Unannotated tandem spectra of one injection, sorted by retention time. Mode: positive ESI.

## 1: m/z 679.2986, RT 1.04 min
              M/Z RelativeIntensity
          106.035                 4
          243.105                 4
          337.104                59
          337.180                 4
          338.107                14
          365.137               100
          366.137                26
          367.144                 6
          403.040                 5
          576.727                 5

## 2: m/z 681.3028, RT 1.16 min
              M/Z RelativeIntensity
          205.094                 9
          337.104                52
          338.110                11
          365.136               100
          365.222                 5
          366.139                37
          367.140                 9
          428.006                 4
          504.861                 4
          556.617                 5

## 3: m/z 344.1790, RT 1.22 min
              M/Z RelativeIntensity
          105.033                35
          106.038                13
          113.078                 4
          163.045                 5
          163.075               100
          164.080                13
          165.100                 4
          183.103                 7
          205.096                 5
          283.030                 4

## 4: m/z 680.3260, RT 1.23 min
              M/Z RelativeIntensity
          188.069                10
          205.092                 7
          237.042                 4
          337.102                58
          338.108                 9
          359.244                 6
          365.134               100
          366.135                43
          366.188                 7
          381.052                 4

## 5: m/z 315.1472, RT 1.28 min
              M/Z RelativeIntensity
          105.034                17
          106.040                 5
          126.959                 2
          149.059               100
          150.065                11
          157.087                 4
          163.080                 2
          181.083                 2
          189.128                 2
          249.124                 2

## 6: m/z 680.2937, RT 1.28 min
              M/Z RelativeIntensity
          103.879                 4
          337.105                50
          338.106                13
          339.107                 9
          365.135               100
          365.838                 4
          366.140                30
          367.142                11
          368.141                 4
          398.141                 4

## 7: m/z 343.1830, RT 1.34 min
              M/Z RelativeIntensity
          105.034                60
          106.037                 9
          133.108                 5
          141.023                 5
          163.076               100
          164.079                21
          183.098                13
          255.014                 6
          289.113                 5
          326.032                 6

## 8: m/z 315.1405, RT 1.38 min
              M/Z RelativeIntensity
          105.034                29
          106.036                 9
          149.059               100
          150.063                19
          151.072                 4
          169.052                 5
          195.101                 5
          216.096                 4
          247.086                 5
          280.084                 5

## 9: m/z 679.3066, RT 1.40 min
              M/Z RelativeIntensity
           77.889                 4
          158.079                 4
          249.887                 4
          337.102                41
          338.109                14
          365.136               100
          366.137                19
          367.145                 4
          373.145                 4
          467.535                 4

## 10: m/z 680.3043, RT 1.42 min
              M/Z RelativeIntensity
          337.104                54
          338.108                13
          339.106                 5
          365.135               100
          366.139                27
          367.142                 9
          386.075                 4
          425.185                 4
          434.090                 4
          486.278                 4

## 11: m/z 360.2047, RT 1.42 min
              M/Z RelativeIntensity
          105.033                43
          149.056                 4
          163.075               100
          164.076                16
          167.070                 4
          215.057                 4
          230.130                 4
          283.090                 4
          300.080                 4
          301.107                 4

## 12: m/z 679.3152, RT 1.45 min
              M/Z RelativeIntensity
          105.036                 4
          190.077                 4
          337.104                54
          338.106                15
          365.136               100
          365.199                 3
          366.138                21
          477.544                 4
          519.729                 3
          605.500                 4

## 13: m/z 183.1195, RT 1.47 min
              M/Z RelativeIntensity
           97.967                95
          113.964                73
          123.044                70
          123.078                63
          125.059                95
          137.098                61
          141.958                80
          155.071                64
          159.967               100
          167.100                77

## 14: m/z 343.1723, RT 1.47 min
              M/Z RelativeIntensity
          105.033                47
          107.038                 5
          111.080                 5
          127.107                 4
          163.075               100
          164.079                26
          183.099                19
          184.104                 7
          199.070                 5
          284.279                 5

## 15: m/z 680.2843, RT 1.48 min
              M/Z RelativeIntensity
          170.111                 2
          207.091                 2
          274.845                 2
          337.105                34
          338.109                 7
          365.135               100
          366.137                25
          367.098                 2
          367.137                 3
          634.148                 3

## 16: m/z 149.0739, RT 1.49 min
              M/Z RelativeIntensity
          105.034               100
          106.039                14
          118.053                19
          121.027                14
          125.020                19
          129.040                20
          132.003                18
          137.031                18
          146.966                17

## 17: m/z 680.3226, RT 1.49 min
              M/Z RelativeIntensity
          183.101                 3
          197.020                 3
          225.998                 3
          278.061                 3
          337.104                39
          338.107                13
          339.109                 4
          365.136               100
          366.139                20
          367.145                 3

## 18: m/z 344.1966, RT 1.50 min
              M/Z RelativeIntensity
          105.033                38
          106.036                 6
          153.051                 6
          163.075               100
          164.079                17
          185.082                 5
          201.090                 4
          263.117                 4
          336.139                 4
          341.230                 4

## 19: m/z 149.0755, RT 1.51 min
              M/Z RelativeIntensity
          105.034               100
          106.035                27
          107.046                14
          112.957                26
          121.956                14
          126.043                15
          128.952                17
          131.008                15
          132.045                15

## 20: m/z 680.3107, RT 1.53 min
              M/Z RelativeIntensity
          219.096                 4
          243.092                 4
          337.105                56
          338.108                13
          339.114                10
          345.055                 4
          365.135               100
          366.140                32
          367.142                 5
          651.553                 4

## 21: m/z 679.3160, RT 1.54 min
              M/Z RelativeIntensity
          217.965                 3
          267.150                 2
          275.052                 2
          313.831                 2
          337.106                44
          338.107                13
          365.135               100
          366.139                25
          505.513                 3
          578.986                 3

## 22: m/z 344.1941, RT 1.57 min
              M/Z RelativeIntensity
          105.033                61
          106.034                 7
          107.048                 5
          163.030                 5
          163.075               100
          164.079                31
          165.082                 9
          215.139                 5
          301.173                 5
          319.169                 5

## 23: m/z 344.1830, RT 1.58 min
              M/Z RelativeIntensity
          105.034                61
          106.034                 9
          145.073                 5
          163.076               100
          164.079                28
          165.079                 5
          189.122                 5
          212.093                 5
          246.002                 5
          255.078                 5

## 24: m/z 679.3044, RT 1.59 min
              M/Z RelativeIntensity
          257.073                 3
          337.105                40
          338.110                 9
          365.136               100
          366.140                26
          367.146                 5
          383.100                 3
          496.081                 4
          559.741                 4
          568.424                 4

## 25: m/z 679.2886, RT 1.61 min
              M/Z RelativeIntensity
          163.070                 2
          295.052                 3
          337.106                57
          338.109                 7
          365.136               100
          366.141                29
          367.144                 5
          369.150                 3
          470.441                 3
          543.700                 3

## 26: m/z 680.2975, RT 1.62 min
              M/Z RelativeIntensity
          239.057                 3
          243.064                 4
          337.105                55
          338.107                11
          339.114                 3
          365.135               100
          366.138                31
          367.143                 5
          533.112                 4
          547.982                 4

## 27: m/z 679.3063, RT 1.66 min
              M/Z RelativeIntensity
          337.104                55
          338.109                 6
          365.135               100
          366.138                30
          367.154                 4
          368.142                 3
          421.466                 3
          450.227                 3
          491.993                 3
          521.639                 3

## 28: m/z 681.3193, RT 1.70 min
              M/Z RelativeIntensity
          105.032                 4
          337.104                32
          338.108                11
          365.137               100
          366.140                35
          367.141                 5
          415.220                 4
          444.034                 4
          513.060                 4
          515.107                 4

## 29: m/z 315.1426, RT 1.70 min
              M/Z RelativeIntensity
          105.033                44
          105.091                 5
          106.041                 5
          149.059               100
          150.063                20
          151.060                 4
          152.071                 5
          182.069                 5
          269.078                 5
          283.103                 4

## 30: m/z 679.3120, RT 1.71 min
              M/Z RelativeIntensity
          258.951                 5
          332.928                 5
          337.105                56
          338.107                13
          339.108                 5
          365.136               100
          366.138                22
          409.991                 5
          415.058                 5
          544.076                 5

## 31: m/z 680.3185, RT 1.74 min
              M/Z RelativeIntensity
          139.042                 4
          177.071                 4
          337.104                53
          338.106                12
          339.115                 5
          365.136               100
          366.137                21
          367.135                 8
          485.073                 4
          570.992                 4

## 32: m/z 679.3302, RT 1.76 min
              M/Z RelativeIntensity
          160.993                 4
          256.000                 4
          337.104                52
          338.105                15
          365.137               100
          366.140                30
          367.139                 5
          393.301                 4
          409.918                 4
          545.199                 4

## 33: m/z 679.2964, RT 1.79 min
              M/Z RelativeIntensity
          308.134                 3
          337.106                46
          338.107                12
          339.112                 7
          350.822                 3
          365.136               100
          366.140                26
          367.147                 5
          471.088                 3
          508.101                 3

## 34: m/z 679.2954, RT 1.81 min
              M/Z RelativeIntensity
          105.034                 5
          127.058                 5
          309.130                 6
          337.105                62
          338.110                11
          339.112                 5
          365.136               100
          366.137                30
          367.140                 7
          649.059                 5

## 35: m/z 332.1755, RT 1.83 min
              M/Z RelativeIntensity
          105.034                26
          106.039                11
          149.059               100
          150.063                17
          167.068                 7
          168.076                 7
          291.189                 7
          312.119                 7
          325.103                 7
          325.218                 7

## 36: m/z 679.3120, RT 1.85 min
              M/Z RelativeIntensity
          184.994                 4
          337.106                42
          338.108                12
          361.163                 4
          365.136               100
          366.141                20
          366.217                 4
          367.140                 6
          381.099                 4
          463.199                 5

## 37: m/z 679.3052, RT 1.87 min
              M/Z RelativeIntensity
          105.034                 5
          174.010                 3
          249.124                 4
          337.104                36
          338.110                19
          339.111                 5
          365.137               100
          366.139                24
          367.150                 5
          582.787                 4

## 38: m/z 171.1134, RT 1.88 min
              M/Z RelativeIntensity
          109.027                24
          112.044                16
          121.055                16
          126.030                31
          127.080                19
          136.875                15
          141.054               100
          142.059                16
          155.106                17
          169.050                82

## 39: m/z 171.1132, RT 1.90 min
              M/Z RelativeIntensity
           91.057                33
          109.065                39
          111.007                46
          111.046                62
          112.049                66
          126.031                39
          141.055               100
          155.106                37
          169.049               100
          169.080                43

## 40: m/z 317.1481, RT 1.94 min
              M/Z RelativeIntensity
          105.033                31
          106.036                12
          139.043                13
          149.060               100
          150.063                13
          171.100                66
          197.084                11
          216.120                10
          263.095                12
          264.098                10

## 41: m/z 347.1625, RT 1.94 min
              M/Z RelativeIntensity
          127.038                 9
          139.038                26
          153.054                23
          154.063                18
          164.078                17
          170.058                10
          185.081               100
          216.091                 9
          276.122                10
          303.056                11

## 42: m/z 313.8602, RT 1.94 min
              M/Z RelativeIntensity
          104.863                 6
          105.032                28
          149.060               100
          150.061                12
          165.123                 6
          209.087                 8
          221.073                 6
          269.052                 5
          299.108                 8
          311.143                 8

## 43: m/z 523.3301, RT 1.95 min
              M/Z RelativeIntensity
          101.106                52
          236.113                50
          282.107                52
          337.102               100
          338.103                60
          365.074                52
          406.941                50
          486.585                54
          498.486                60
          507.514                60

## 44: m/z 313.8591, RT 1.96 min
              M/Z RelativeIntensity
          105.034                15
          149.059               100
          150.064                14
          222.094                 5
          234.079                 5
          235.246                 5
          281.100                 6
          284.691                 5
          307.182                 5
          308.836                 5

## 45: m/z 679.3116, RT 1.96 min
              M/Z RelativeIntensity
          155.089                 4
          163.070                 3
          337.104                52
          337.199                 3
          338.106                11
          365.135               100
          366.140                27
          367.142                 8
          395.160                 5
          676.844                 3

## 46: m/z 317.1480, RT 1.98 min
              M/Z RelativeIntensity
          105.033                46
          109.069                11
          149.061                95
          150.063                17
          171.100               100
          173.128                14
          194.059                16
          209.079                17
          219.101                12
          281.100                14

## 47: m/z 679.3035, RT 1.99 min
              M/Z RelativeIntensity
          200.070                 3
          221.173                 3
          225.043                 3
          337.104                53
          338.107                12
          339.106                 2
          365.136               100
          366.138                26
          367.138                 6
          510.740                 3

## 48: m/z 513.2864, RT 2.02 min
              M/Z RelativeIntensity
          110.073                 7
          120.079                14
          254.085                 9
          289.089                 9
          346.127                 8
          365.136               100
          366.138                30
          369.234                 8
          412.838                 8
          447.258                11

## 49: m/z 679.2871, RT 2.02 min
              M/Z RelativeIntensity
          165.054                 3
          233.086                 3
          276.006                 3
          281.100                 3
          334.167                 3
          337.106                39
          338.107                15
          365.136               100
          366.138                31
          367.146                 4

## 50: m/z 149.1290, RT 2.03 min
              M/Z RelativeIntensity
           99.026                15
          105.033               100
          106.034                18
          112.044                12
          113.938                12
          123.080                12
          128.046                12
          130.047                17
          132.048                11
          142.066                13

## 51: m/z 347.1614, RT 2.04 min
              M/Z RelativeIntensity
          108.021                 7
          125.060                13
          153.057                24
          154.064                14
          170.058                 7
          177.047                 7
          185.080               100
          186.087                 6
          251.080                 9
          328.212                 8

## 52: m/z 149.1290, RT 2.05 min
              M/Z RelativeIntensity
           96.049                23
          105.033               100
          106.034                15
          121.099                15
          139.054                23
          140.959                19
          147.080                15

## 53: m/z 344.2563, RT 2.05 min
              M/Z RelativeIntensity
          105.034                55
          111.045                10
          125.062                10
          133.084                10
          153.053                 9
          163.076               100
          163.124                 9
          164.079                20
          185.079                40
          327.202                11

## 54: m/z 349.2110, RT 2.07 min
              M/Z RelativeIntensity
           98.984                10
          110.037                24
          124.055                10
          125.060                27
          126.059                15
          153.055                15
          184.071                11
          185.080               100
          186.084                13
          336.953                10

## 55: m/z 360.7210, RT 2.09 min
              M/Z RelativeIntensity
          105.034                27
          163.075               100
          164.078                15
          167.068                 7
          171.104                 7
          181.048                 9
          270.140                 9
          343.156                 8
          356.442                 9
          359.154                 8

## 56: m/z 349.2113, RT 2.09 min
              M/Z RelativeIntensity
          125.059                33
          127.041                 9
          139.039                12
          153.053                14
          154.063                12
          179.034                 7
          185.080               100
          186.086                29
          251.099                 7
          347.141                 8

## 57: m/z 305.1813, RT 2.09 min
              M/Z RelativeIntensity
           94.040                18
          122.037                18
          136.113                13
          137.060               100
          138.062                25
          152.065                19
          153.070                18
          167.068                17
          181.067                18
          228.173                14

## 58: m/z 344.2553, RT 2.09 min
              M/Z RelativeIntensity
          105.034                44
          106.034                 8
          125.060                 6
          133.087                 9
          139.040                 9
          154.062                 9
          163.075               100
          164.079                11
          185.081                42
          327.200                13

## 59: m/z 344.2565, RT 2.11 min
              M/Z RelativeIntensity
          105.034                47
          110.036                12
          125.060                15
          133.085                13
          153.058                11
          154.065                14
          163.075               100
          164.080                17
          185.080                74
          327.204                16

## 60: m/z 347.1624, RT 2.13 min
              M/Z RelativeIntensity
          109.028                 8
          110.036                 9
          125.060                24
          139.039                10
          153.053                24
          154.063                20
          163.071                 9
          170.057                 7
          185.081               100
          186.082                23

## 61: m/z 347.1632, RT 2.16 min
              M/Z RelativeIntensity
           95.012                 7
          110.036                13
          111.045                 8
          125.059                15
          127.039                 8
          139.040                12
          153.054                14
          154.063                13
          185.081               100
          186.084                 9

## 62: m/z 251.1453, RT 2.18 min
              M/Z RelativeIntensity
          121.062                92
          150.069                96
          153.088                92
          171.062                92
          195.054               100
          211.087                96
          219.041                88
          228.068                92
          228.098                88
          233.070                92

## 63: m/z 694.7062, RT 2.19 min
              M/Z RelativeIntensity
          155.079                66
          215.139                71
          269.071                71
          347.132                68
          381.173               100
          455.156                80
          519.734                68
          595.901                73
          646.302                88
          692.969                68

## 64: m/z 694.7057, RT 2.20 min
              M/Z RelativeIntensity
          177.084                58
          244.116                43
          279.103                58
          345.209                48
          365.134                58
          642.799                52
          674.808                45
          688.981                45
          689.328               100
          689.814                45

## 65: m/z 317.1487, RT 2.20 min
              M/Z RelativeIntensity
          105.034                16
          123.042                 7
          149.060               100
          150.063                11
          194.060                10
          197.081                23
          209.082                18
          227.089                 9
          263.091                 8
          281.103                 9

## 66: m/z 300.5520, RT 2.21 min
              M/Z RelativeIntensity
          129.102                24
          143.118                58
          171.112                39
          178.094                23
          181.047                27
          239.238                43
          255.062                23
          257.250                25
          268.071               100
          277.081                29

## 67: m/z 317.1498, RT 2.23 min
              M/Z RelativeIntensity
          105.034                27
          106.034                11
          149.059               100
          150.062                12
          194.058                10
          197.079                32
          209.080                16
          227.089                27
          251.088                18
          263.095                17

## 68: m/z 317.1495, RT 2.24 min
              M/Z RelativeIntensity
          105.034                43
          149.060               100
          150.061                28
          194.059                32
          197.081                35
          209.082                48
          210.085                22
          227.090                31
          263.089                28
          281.099                28

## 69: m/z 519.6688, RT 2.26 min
              M/Z RelativeIntensity
          129.104                92
          189.064                44
          254.184                55
          272.119                53
          299.201               100
          337.101                61
          466.328                45
          468.998                44
          515.744                45
          517.791                48

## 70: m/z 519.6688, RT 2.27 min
              M/Z RelativeIntensity
          129.101                50
          134.047                43
          143.113                57
          186.125                45
          245.077                78
          251.127                81
          281.137                50
          337.107               100
          485.269                49
          491.139                57

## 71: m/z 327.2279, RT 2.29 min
              M/Z RelativeIntensity
          133.086               100
          136.075                26
          137.083                15
          149.097                13
          163.111                14
          177.114                25
          283.172                28
          285.277                49
          325.163                21
          325.205                15

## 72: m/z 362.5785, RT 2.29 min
              M/Z RelativeIntensity
          105.033                15
          129.105                 9
          143.116                24
          163.074               100
          164.079                15
          171.111                 8
          186.126                10
          213.163                 9
          343.154                11
          360.217                 9

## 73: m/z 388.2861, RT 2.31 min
              M/Z RelativeIntensity
           95.084                12
          133.085                60
          134.044                16
          149.096                14
          177.115                37
          207.137                41
          208.138                17
          283.179                14
          371.229               100
          372.230                37

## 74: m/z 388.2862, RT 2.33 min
              M/Z RelativeIntensity
          123.078                23
          133.086                57
          149.096                26
          177.113                33
          189.126                32
          207.139                84
          221.140                13
          368.218                13
          371.227               100
          372.230                22

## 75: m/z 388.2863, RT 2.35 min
              M/Z RelativeIntensity
          123.081                11
          133.086                25
          163.114                11
          177.114                35
          179.143                12
          207.138                46
          209.147                14
          221.140                16
          371.227               100
          372.233                15

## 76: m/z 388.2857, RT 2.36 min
              M/Z RelativeIntensity
          110.069                15
          133.086                46
          134.044                14
          149.093                16
          161.132                12
          177.113                25
          207.138                64
          208.142                14
          371.228               100
          372.231                18

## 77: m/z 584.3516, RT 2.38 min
              M/Z RelativeIntensity
          110.072                65
          211.075                65
          241.143                83
          337.102                94
          352.161                59
          365.135                78
          380.160                87
          411.706                83
          471.256                81
          480.229               100

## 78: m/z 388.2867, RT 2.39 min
              M/Z RelativeIntensity
          110.072                22
          133.086                47
          134.045                32
          165.128                20
          177.112                34
          189.128                25
          207.137                84
          208.144                25
          371.227               100
          372.235                20

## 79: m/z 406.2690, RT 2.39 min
              M/Z RelativeIntensity
          106.028                57
          129.102                66
          147.075               100
          147.110                87
          175.071                87
          209.084                53
          260.158                59
          270.142                54
          275.170                88
          348.212                71

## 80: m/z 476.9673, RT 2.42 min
              M/Z RelativeIntensity
          129.101                26
          134.045                55
          143.117                62
          171.112               100
          183.150                15
          186.124                34
          245.074                26
          300.207                14
          413.217                14
          471.256                21

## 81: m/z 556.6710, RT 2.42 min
              M/Z RelativeIntensity
          129.104                46
          181.049                58
          187.105                56
          215.140               100
          283.151                62
          315.125                58
          347.149               100
          365.132                73
          365.188                55
          541.307                51

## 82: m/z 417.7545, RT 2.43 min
              M/Z RelativeIntensity
          106.049                67
          110.070                47
          129.102                33
          181.108                27
          221.076                73
          253.093                51
          352.161                42
          383.868                65
          412.876               100
          413.213                76

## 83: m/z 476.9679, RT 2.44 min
              M/Z RelativeIntensity
          129.101                32
          134.045                34
          143.117               100
          171.112                81
          186.121                45
          224.098                34
          245.075                81
          281.196                39
          418.881                42
          443.247                39

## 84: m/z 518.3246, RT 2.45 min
              M/Z RelativeIntensity
          102.056                49
          114.098                52
          129.101                94
          187.105                52
          198.081                46
          253.094               100
          283.151                45
          284.155                54
          329.184                46
          368.234                45

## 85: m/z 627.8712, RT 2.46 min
              M/Z RelativeIntensity
          110.070                19
          203.069                18
          253.091                43
          283.152               100
          284.156                17
          337.194                18
          352.158                18
          365.135                38
          480.218                27
          579.286                20

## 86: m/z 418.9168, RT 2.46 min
              M/Z RelativeIntensity
          106.052                75
          110.072                46
          203.064                37
          221.076               100
          253.092                37
          352.162                40
          384.207                72
          407.233                40
          412.880                89
          413.214                95

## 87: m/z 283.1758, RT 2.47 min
              M/Z RelativeIntensity
          149.126                35
          175.029                26
          184.051                27
          227.076                74
          240.165                28
          247.132                31
          251.088                41
          265.136                54
          266.151                28
          281.134               100

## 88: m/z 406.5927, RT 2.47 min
              M/Z RelativeIntensity
          102.054                76
          129.102                75
          130.087                65
          173.128                58
          175.072                73
          201.130                69
          365.141                56
          375.144                64
          390.190                60
          400.894               100

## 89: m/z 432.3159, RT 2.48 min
              M/Z RelativeIntensity
          117.092                 9
          133.086                18
          165.080                 6
          177.113                22
          201.123                 6
          229.122                 6
          265.162                 7
          273.071                 6
          415.253               100
          416.254                14

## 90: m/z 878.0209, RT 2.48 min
              M/Z RelativeIntensity
          186.128                82
          383.077                69
          490.740                78
          659.923                69
          661.831                71
          711.890                80
          726.424                69
          816.432                74
          869.460               100
          869.980                76

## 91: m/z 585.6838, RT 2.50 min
              M/Z RelativeIntensity
          110.070                66
          129.104                61
          171.080                69
          217.081                70
          221.075                64
          270.139                59
          352.161                90
          413.245                88
          480.230               100
          481.736                67

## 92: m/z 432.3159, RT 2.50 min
              M/Z RelativeIntensity
          133.085                13
          177.113                27
          178.113                11
          221.140                14
          284.142                 7
          327.199                11
          328.212                 8
          415.253               100
          416.260                29
          417.259                16

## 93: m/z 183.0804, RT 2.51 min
              M/Z RelativeIntensity
           95.051                26
           97.969                 8
           99.083                 7
          123.045               100
          124.047                19
          125.019                 8
          140.048                42
          141.957                11
          155.072                50
          156.074                 8

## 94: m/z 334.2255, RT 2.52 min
              M/Z RelativeIntensity
          105.032                24
          147.077                23
          149.060               100
          160.134                59
          161.129                14
          173.125                14
          175.072                28
          247.163                26
          250.086                13
          334.225                13

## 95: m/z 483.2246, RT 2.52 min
              M/Z RelativeIntensity
          137.059               100
          138.065                65
          265.088                44
          270.141                39
          277.121                45
          283.083                35
          285.109                78
          315.121                88
          337.111                38
          477.557                40

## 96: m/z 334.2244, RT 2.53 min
              M/Z RelativeIntensity
          105.035                33
          149.059               100
          150.061                39
          160.134                80
          175.072                18
          201.050                14
          220.154                14
          247.164                78
          270.149                18
          316.184                18

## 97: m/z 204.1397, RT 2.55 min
              M/Z RelativeIntensity
          132.101                16
          136.053                 7
          143.109                18
          154.975                 7
          158.116               100
          159.038                 6
          159.122                 9
          165.090                 7
          185.124                 7
          201.075                 7

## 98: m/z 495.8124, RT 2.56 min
              M/Z RelativeIntensity
          129.102               100
          137.059                79
          167.069                66
          187.126                41
          228.134                47
          267.159                42
          305.172                47
          315.161                46
          393.721                48
          454.006                46

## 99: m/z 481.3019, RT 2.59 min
              M/Z RelativeIntensity
          135.046                18
          137.058               100
          181.064                20
          194.068                19
          265.087                29
          271.105                18
          285.111                24
          288.159                22
          315.124                72
          461.284                19

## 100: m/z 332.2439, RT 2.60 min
              M/Z RelativeIntensity
          105.033                29
          106.039                 6
          149.060               100
          150.064                 9
          163.079                 6
          173.126                 9
          201.124                14
          207.103                 5
          228.104                 5
          303.085                10

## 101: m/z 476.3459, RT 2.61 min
              M/Z RelativeIntensity
          133.086                23
          177.113                18
          221.138                10
          265.161                13
          283.169                 6
          353.219                 5
          415.248                 6
          459.281               100
          460.280                21
          461.285                 5

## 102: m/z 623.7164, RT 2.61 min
              M/Z RelativeIntensity
          129.099                75
          243.135               100
          253.095                67
          281.135                81
          283.149                67
          309.133                62
          337.105                64
          365.135                66
          366.141                64
          459.292                48

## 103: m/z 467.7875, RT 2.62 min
              M/Z RelativeIntensity
          110.071                89
          129.104                74
          243.132                79
          265.132                64
          267.153               100
          285.114                66
          294.111                64
          334.149                70
          393.198                72
          466.070                74

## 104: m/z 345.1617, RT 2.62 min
              M/Z RelativeIntensity
          105.034                64
          163.076               100
          164.079                28
          165.069                19
          182.068                16
          211.076                82
          225.091                31
          263.105                18
          291.100                33
          309.112                39

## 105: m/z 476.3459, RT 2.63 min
              M/Z RelativeIntensity
          133.086                23
          177.113                21
          221.136                10
          222.141                 4
          265.161                 9
          353.208                 4
          415.252                 5
          459.280               100
          460.284                21
          461.283                 9

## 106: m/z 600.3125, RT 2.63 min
              M/Z RelativeIntensity
          159.079                 8
          187.074                10
          189.092                 8
          205.083                 8
          231.102                10
          249.111               100
          250.113                13
          251.127                 8
          267.122                47
          365.139                16

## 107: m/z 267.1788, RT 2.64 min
              M/Z RelativeIntensity
          115.054                10
          128.062                 9
          129.069                 7
          159.077                 5
          187.075                 9
          204.079                 7
          219.106                 9
          249.112               100
          250.116                12
          265.143                10

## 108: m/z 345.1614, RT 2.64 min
              M/Z RelativeIntensity
          105.033                78
          163.075                97
          164.078                16
          168.056                21
          181.051                42
          211.076               100
          212.081                24
          225.093                40
          291.103                18
          309.110                38

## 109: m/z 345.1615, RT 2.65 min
              M/Z RelativeIntensity
          105.034                54
          163.076               100
          164.079                26
          181.049                25
          211.075                59
          212.074                21
          225.088                23
          273.090                17
          291.103                28
          309.112                20

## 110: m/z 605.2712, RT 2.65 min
              M/Z RelativeIntensity
          134.068                31
          140.966                36
          160.086                31
          337.097                53
          365.135               100
          366.138                33
          412.143                37
          494.873                36
          554.284                37
          602.708                49

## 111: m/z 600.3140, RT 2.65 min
              M/Z RelativeIntensity
          159.078                 9
          187.074                11
          204.079                 7
          219.099                 8
          249.112               100
          250.116                13
          251.129                 7
          267.122                54
          268.126                10
          365.134                 7

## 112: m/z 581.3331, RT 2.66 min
              M/Z RelativeIntensity
          159.075                55
          204.135                38
          249.112                87
          265.141                42
          267.122                41
          267.155                55
          286.142                40
          337.102               100
          365.140                41
          417.152                42

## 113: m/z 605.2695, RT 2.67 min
              M/Z RelativeIntensity
          142.076                22
          265.161                19
          267.121                25
          267.163                29
          291.119                19
          337.105                19
          365.136               100
          366.135                32
          601.349                20
          602.711                27

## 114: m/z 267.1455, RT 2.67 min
              M/Z RelativeIntensity
          128.060                11
          131.048                10
          144.059                16
          163.075                12
          187.074                35
          191.106                12
          219.101                10
          249.112               100
          250.113                13
          265.139                20

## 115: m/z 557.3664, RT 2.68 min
              M/Z RelativeIntensity
          129.104                90
          181.051                94
          285.154                38
          299.211                42
          326.111                37
          343.102               100
          413.250                56
          426.252                38
          527.320                42
          555.634                44

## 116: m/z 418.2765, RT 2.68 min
              M/Z RelativeIntensity
          102.052                62
          110.098                56
          129.102                51
          132.101               100
          186.122                92
          266.157                55
          299.201                68
          386.419                49
          413.251                80
          413.742                66

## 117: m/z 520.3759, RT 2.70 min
              M/Z RelativeIntensity
          133.087                26
          177.112                16
          219.103                17
          220.103                 7
          221.137                 7
          309.192                13
          337.101                 8
          353.211                 8
          503.306               100
          504.307                22

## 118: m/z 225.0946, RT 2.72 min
              M/Z RelativeIntensity
          118.043                 3
          119.049                 3
          147.043                12
          149.022                 4
          175.039                45
          176.043                 5
          192.043                 4
          207.065               100
          208.068                12
          209.155                 3

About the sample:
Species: Homo sapiens
Mass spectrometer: maXis
Material: skin swab
Data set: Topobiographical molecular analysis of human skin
